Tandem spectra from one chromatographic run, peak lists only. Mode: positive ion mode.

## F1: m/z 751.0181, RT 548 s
#1 85.0298 / 14
#2 89.0604 / 24
#3 146.0988 / 24
#4 161.1160 / 17
#5 166.0920 / 14
#6 179.1036 / 19
#7 375.2385 / 14
#8 621.4974 / 13
#9 737.4990 / 17
#10 751.0179 / 100

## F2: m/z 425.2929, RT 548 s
#1 95.0883 / 13
#2 199.0348 / 11
#3 211.1776 / 12
#4 256.7617 / 11
#5 280.1754 / 10
#6 301.2263 / 11
#7 423.0417 / 12
#8 423.2754 / 11
#9 423.3460 / 81
#10 425.2951 / 100

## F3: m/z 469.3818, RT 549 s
#1 158.0925 / 12
#2 172.0999 / 47
#3 175.0115 / 11
#4 208.1319 / 15
#5 254.1052 / 11
#6 287.1741 / 29
#7 354.3709 / 12
#8 466.5422 / 20
#9 467.3727 / 100
#10 469.3790 / 83

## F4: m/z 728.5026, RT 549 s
#1 99.0806 / 3
#2 117.0947 / 7
#3 157.1009 / 3
#4 175.1343 / 7
#5 186.1257 / 6
#6 233.1799 / 4
#7 429.2896 / 8
#8 447.3126 / 3
#9 563.3766 / 3
#10 728.5026 / 100

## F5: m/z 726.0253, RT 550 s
#1 117.0907 / 100
#2 146.0939 / 27
#3 175.1345 / 51
#4 186.1248 / 28
#5 210.1158 / 29
#6 215.1472 / 29
#7 233.1766 / 75
#8 313.1982 / 34
#9 409.2751 / 27
#10 679.4650 / 33

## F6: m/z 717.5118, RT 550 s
#1 115.0729 / 25
#2 117.0915 / 100
#3 133.0925 / 29
#4 146.0932 / 32
#5 175.1350 / 81
#6 215.1469 / 25
#7 233.1794 / 36
#8 313.2031 / 30
#9 371.2439 / 31
#10 621.4223 / 26

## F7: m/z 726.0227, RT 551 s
#1 117.0917 / 100
#2 124.0817 / 34
#3 146.0951 / 36
#4 175.1353 / 52
#5 186.1266 / 31
#6 233.1773 / 59
#7 255.1663 / 32
#8 291.2219 / 30
#9 429.2860 / 37
#10 545.3596 / 35

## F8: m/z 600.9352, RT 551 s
#1 99.0835 / 32
#2 102.0653 / 39
#3 124.0846 / 47
#4 133.0916 / 43
#5 157.1226 / 100
#6 168.1074 / 37
#7 173.1147 / 31
#8 182.9147 / 34
#9 255.2252 / 26
#10 371.2462 / 39

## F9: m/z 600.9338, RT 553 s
#1 115.0759 / 78
#2 117.0963 / 51
#3 131.0920 / 63
#4 157.1256 / 100
#5 215.1698 / 56
#6 252.1531 / 51
#7 255.1554 / 50
#8 273.2101 / 49
#9 353.2381 / 67
#10 598.9100 / 59

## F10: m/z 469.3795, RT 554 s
#1 172.1020 / 11
#2 217.1676 / 6
#3 287.1772 / 49
#4 288.1692 / 8
#5 291.3081 / 6
#6 382.2100 / 8
#7 466.5356 / 16
#8 467.3709 / 12
#9 467.5425 / 6
#10 469.3791 / 100

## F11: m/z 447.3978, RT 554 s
#1 82.9890 / 100
#2 85.1047 / 15
#3 113.1384 / 18
#4 126.0913 / 11
#5 154.9339 / 29
#6 198.0983 / 15
#7 256.2768 / 11
#8 277.1078 / 12
#9 388.2154 / 11
#10 445.2791 / 17

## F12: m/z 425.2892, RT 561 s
#1 133.0038 / 15
#2 160.0022 / 13
#3 177.0072 / 15
#4 205.0473 / 13
#5 272.1436 / 14
#6 301.2453 / 13
#7 321.2571 / 14
#8 335.1632 / 18
#9 423.3472 / 19
#10 425.2849 / 100

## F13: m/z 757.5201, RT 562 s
#1 102.0679 / 5
#2 115.0769 / 5
#3 117.0922 / 12
#4 161.1199 / 6
#5 175.1319 / 10
#6 186.1259 / 10
#7 215.1432 / 5
#8 233.1774 / 6
#9 313.2010 / 5
#10 757.5199 / 100

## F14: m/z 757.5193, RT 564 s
#1 117.0919 / 11
#2 175.1358 / 10
#3 176.1389 / 4
#4 186.1284 / 8
#5 291.2155 / 4
#6 313.2043 / 5
#7 389.2476 / 5
#8 621.4243 / 6
#9 679.4516 / 5
#10 757.5176 / 100

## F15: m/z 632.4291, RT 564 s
#1 97.0637 / 4
#2 102.0695 / 4
#3 157.1219 / 10
#4 177.1207 / 4
#5 215.1457 / 5
#6 215.1575 / 4
#7 353.2278 / 3
#8 371.2458 / 4
#9 611.3962 / 4
#10 632.4291 / 100

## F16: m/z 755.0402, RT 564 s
#1 117.0900 / 87
#2 173.1121 / 22
#3 175.1334 / 100
#4 186.1245 / 45
#5 233.1762 / 72
#6 244.1679 / 26
#7 291.2129 / 27
#8 331.2050 / 18
#9 447.2971 / 18
#10 448.2963 / 21

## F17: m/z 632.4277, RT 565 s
#1 157.1216 / 5
#2 158.0887 / 3
#3 177.1146 / 2
#4 215.1624 / 4
#5 353.2334 / 2
#6 447.2836 / 2
#7 563.3673 / 2
#8 611.3939 / 2
#9 611.9094 / 3
#10 632.4283 / 100

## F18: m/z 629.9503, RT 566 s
#1 108.0863 / 39
#2 115.0767 / 61
#3 117.0922 / 69
#4 146.0950 / 55
#5 157.1232 / 100
#6 175.1368 / 43
#7 215.1633 / 79
#8 233.1741 / 39
#9 273.2100 / 59
#10 429.2810 / 41

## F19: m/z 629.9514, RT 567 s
#1 98.0690 / 29
#2 157.1226 / 100
#3 158.1236 / 40
#4 168.1073 / 77
#5 175.1362 / 30
#6 177.1136 / 34
#7 215.1645 / 34
#8 233.1783 / 54
#9 371.2402 / 44
#10 429.2782 / 33

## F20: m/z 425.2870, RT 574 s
#1 142.9406 / 10
#2 172.1002 / 9
#3 175.0011 / 9
#4 220.9855 / 13
#5 221.0505 / 9
#6 269.1999 / 9
#7 305.1554 / 10
#8 307.2428 / 9
#9 337.1751 / 13
#10 425.2869 / 100

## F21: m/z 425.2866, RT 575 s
#1 101.0566 / 9
#2 124.0868 / 12
#3 160.0087 / 9
#4 172.0963 / 9
#5 189.0054 / 11
#6 281.1382 / 9
#7 320.1264 / 9
#8 423.1991 / 9
#9 423.3516 / 11
#10 425.2858 / 100

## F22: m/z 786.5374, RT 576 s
#1 102.0691 / 7
#2 117.0909 / 18
#3 175.1311 / 12
#4 186.1216 / 8
#5 233.1745 / 6
#6 254.0987 / 5
#7 389.2472 / 6
#8 677.4409 / 5
#9 775.7018 / 4
#10 786.5369 / 100

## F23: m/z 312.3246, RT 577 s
#1 147.0704 / 12
#2 152.1406 / 13
#3 154.9191 / 17
#4 172.9354 / 14
#5 173.0894 / 17
#6 190.1016 / 15
#7 230.1383 / 14
#8 236.9918 / 13
#9 256.2684 / 13
#10 312.3260 / 100

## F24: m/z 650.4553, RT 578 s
#1 87.0456 / 23
#2 102.0668 / 24
#3 157.1212 / 100
#4 175.1367 / 22
#5 190.1197 / 20
#6 201.1361 / 21
#7 353.2289 / 21
#8 371.2384 / 34
#9 429.2768 / 22
#10 648.7352 / 20

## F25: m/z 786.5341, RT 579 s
#1 102.0681 / 6
#2 117.0939 / 8
#3 166.0969 / 4
#4 175.1311 / 13
#5 188.1018 / 5
#6 215.1431 / 6
#7 233.1732 / 8
#8 234.1797 / 5
#9 622.4104 / 4
#10 786.5363 / 100

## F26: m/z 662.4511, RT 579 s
#1 102.0675 / 12
#2 124.0815 / 23
#3 144.0757 / 17
#4 146.0957 / 13
#5 177.1141 / 11
#6 206.1350 / 9
#7 389.2526 / 10
#8 640.4233 / 14
#9 660.9443 / 11
#10 662.4495 / 100

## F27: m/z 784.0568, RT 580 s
#1 99.0833 / 39
#2 117.0909 / 100
#3 172.0941 / 50
#4 175.1308 / 94
#5 186.1205 / 67
#6 233.1715 / 38
#7 255.1581 / 39
#8 389.2564 / 42
#9 429.2779 / 52
#10 738.5159 / 43

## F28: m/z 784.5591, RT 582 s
#1 115.0730 / 59
#2 117.0902 / 95
#3 166.0884 / 42
#4 175.1292 / 54
#5 186.1225 / 79
#6 233.1763 / 100
#7 255.1488 / 40
#8 487.3256 / 40
#9 513.2994 / 35
#10 525.3466 / 40

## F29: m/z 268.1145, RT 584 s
#1 87.0441 / 51
#2 88.0468 / 7
#3 101.0589 / 100
#4 103.0644 / 12
#5 112.0737 / 10
#6 135.0809 / 8
#7 172.0957 / 14
#8 186.1103 / 42
#9 201.1267 / 7
#10 225.1327 / 8

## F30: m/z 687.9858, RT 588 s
#1 117.0891 / 56
#2 124.0816 / 100
#3 146.0911 / 66
#4 157.1203 / 82
#5 158.1245 / 57
#6 206.1393 / 76
#7 282.8366 / 49
#8 429.2770 / 49
#9 467.8166 / 47
#10 679.4531 / 49

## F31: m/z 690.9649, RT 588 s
#1 96.9274 / 9
#2 115.0794 / 10
#3 157.1218 / 21
#4 168.1048 / 19
#5 193.1153 / 14
#6 207.7925 / 9
#7 429.2767 / 10
#8 561.3337 / 9
#9 680.4528 / 13
#10 690.9637 / 100

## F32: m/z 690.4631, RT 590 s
#1 99.0823 / 5
#2 124.0792 / 6
#3 157.1227 / 9
#4 168.1084 / 5
#5 177.1128 / 5
#6 207.7894 / 5
#7 215.1628 / 6
#8 429.2776 / 5
#9 438.2877 / 5
#10 690.4619 / 100

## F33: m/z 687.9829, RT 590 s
#1 115.0753 / 36
#2 124.0791 / 100
#3 144.0708 / 28
#4 146.0923 / 25
#5 157.1220 / 49
#6 158.1236 / 33
#7 168.1055 / 40
#8 177.1106 / 27
#9 255.1567 / 25
#10 469.2987 / 26

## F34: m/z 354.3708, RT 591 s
#1 105.0686 / 12
#2 107.0585 / 11
#3 144.1409 / 12
#4 148.0853 / 18
#5 172.0992 / 14
#6 231.1279 / 13
#7 284.2950 / 67
#8 285.2962 / 13
#9 313.9417 / 13
#10 354.3700 / 100

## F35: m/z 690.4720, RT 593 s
#1 124.0817 / 5
#2 146.0956 / 5
#3 157.1241 / 13
#4 190.1194 / 4
#5 207.7896 / 4
#6 331.2110 / 4
#7 563.3732 / 5
#8 621.4193 / 4
#9 679.4553 / 4
#10 690.4725 / 100

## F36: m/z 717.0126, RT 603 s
#1 133.0843 / 69
#2 146.0928 / 47
#3 157.1037 / 43
#4 157.1254 / 100
#5 168.1033 / 52
#6 193.1145 / 83
#7 194.1237 / 44
#8 197.7891 / 47
#9 313.1954 / 43
#10 371.2442 / 48

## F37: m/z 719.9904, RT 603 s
#1 102.0677 / 10
#2 133.0870 / 8
#3 146.0949 / 9
#4 157.1237 / 15
#5 172.0916 / 10
#6 190.1192 / 9
#7 193.1100 / 13
#8 371.2396 / 9
#9 467.3149 / 8
#10 719.9943 / 100

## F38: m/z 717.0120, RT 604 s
#1 102.0670 / 51
#2 124.0829 / 48
#3 146.0939 / 54
#4 157.1214 / 100
#5 168.1068 / 39
#6 177.1185 / 40
#7 215.1644 / 51
#8 447.2884 / 44
#9 563.3807 / 40
#10 621.4231 / 44

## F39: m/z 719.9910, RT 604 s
#1 102.0665 / 10
#2 124.0802 / 17
#3 146.0943 / 13
#4 157.1231 / 14
#5 168.1074 / 15
#6 177.1268 / 11
#7 186.1212 / 12
#8 467.8125 / 12
#9 621.4134 / 11
#10 719.9894 / 100

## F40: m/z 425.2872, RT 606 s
#1 116.9741 / 7
#2 172.0952 / 12
#3 173.0989 / 7
#4 175.0004 / 9
#5 181.0123 / 7
#6 254.1035 / 14
#7 265.1607 / 7
#8 364.2027 / 7
#9 423.2756 / 7
#10 425.2867 / 100

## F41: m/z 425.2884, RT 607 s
#1 88.0473 / 6
#2 166.1196 / 6
#3 172.0981 / 8
#4 199.1028 / 7
#5 254.0989 / 10
#6 314.2173 / 6
#7 324.3224 / 6
#8 361.1434 / 6
#9 423.3399 / 11
#10 425.2864 / 100

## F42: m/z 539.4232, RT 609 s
#1 102.0682 / 9
#2 124.0846 / 8
#3 138.9025 / 9
#4 175.0158 / 100
#5 177.0240 / 11
#6 198.8559 / 8
#7 303.0060 / 8
#8 536.6072 / 9
#9 537.2458 / 20
#10 537.3263 / 10

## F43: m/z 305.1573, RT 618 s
#1 80.0495 / 26
#2 106.0679 / 11
#3 121.0277 / 14
#4 171.0607 / 12
#5 172.0946 / 12
#6 187.1137 / 11
#7 196.0875 / 13
#8 303.1378 / 47
#9 303.1782 / 11
#10 305.1570 / 100

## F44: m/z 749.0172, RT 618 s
#1 142.0604 / 12
#2 172.0972 / 14
#3 177.1161 / 18
#4 197.7755 / 11
#5 255.1579 / 12
#6 430.2942 / 12
#7 621.4221 / 14
#8 679.4594 / 15
#9 728.6089 / 12
#10 749.0126 / 100

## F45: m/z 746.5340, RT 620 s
#1 87.0613 / 42
#2 146.1040 / 46
#3 157.1074 / 58
#4 157.1237 / 100
#5 215.1652 / 72
#6 235.1578 / 55
#7 331.2448 / 42
#8 371.2395 / 48
#9 429.2767 / 46
#10 744.7286 / 56

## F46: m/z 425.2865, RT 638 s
#1 172.0995 / 22
#2 173.1001 / 11
#3 255.1010 / 11
#4 266.1622 / 12
#5 337.1832 / 13
#6 353.6902 / 12
#7 422.4424 / 11
#8 423.2124 / 18
#9 423.3566 / 11
#10 425.2884 / 100

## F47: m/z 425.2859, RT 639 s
#1 124.0914 / 8
#2 172.0967 / 7
#3 173.0981 / 10
#4 188.0939 / 6
#5 255.1071 / 8
#6 281.1718 / 8
#7 353.1743 / 7
#8 423.2650 / 7
#9 423.3412 / 7
#10 425.2881 / 100

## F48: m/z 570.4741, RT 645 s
#1 124.0871 / 100
#2 125.0701 / 15
#3 170.0972 / 15
#4 227.1941 / 23
#5 239.1579 / 17
#6 254.0984 / 16
#7 314.1857 / 16
#8 365.9884 / 16
#9 377.2369 / 17
#10 513.3867 / 18

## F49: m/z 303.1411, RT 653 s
#1 106.0678 / 61
#2 114.9509 / 62
#3 159.1199 / 59
#4 161.0721 / 55
#5 191.1238 / 51
#6 193.8886 / 60
#7 261.1455 / 60
#8 262.0169 / 54
#9 301.1283 / 52
#10 303.1391 / 100

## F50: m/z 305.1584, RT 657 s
#1 82.9898 / 13
#2 101.0745 / 15
#3 108.0840 / 15
#4 162.0577 / 14
#5 172.0982 / 13
#6 202.8771 / 14
#7 231.0100 / 13
#8 277.1855 / 14
#9 303.1436 / 39
#10 305.1573 / 100

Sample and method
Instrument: maXis
Preparation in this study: Rhizosphere extracted with 80% methanol; maXis QTOF, C18 column, positive mode, 5 µL injection.
Run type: medium control
Extract: 80% methanol
Method: C18 column, positive mode, maXis
Project: 2015 10 05 BacilliInteractions
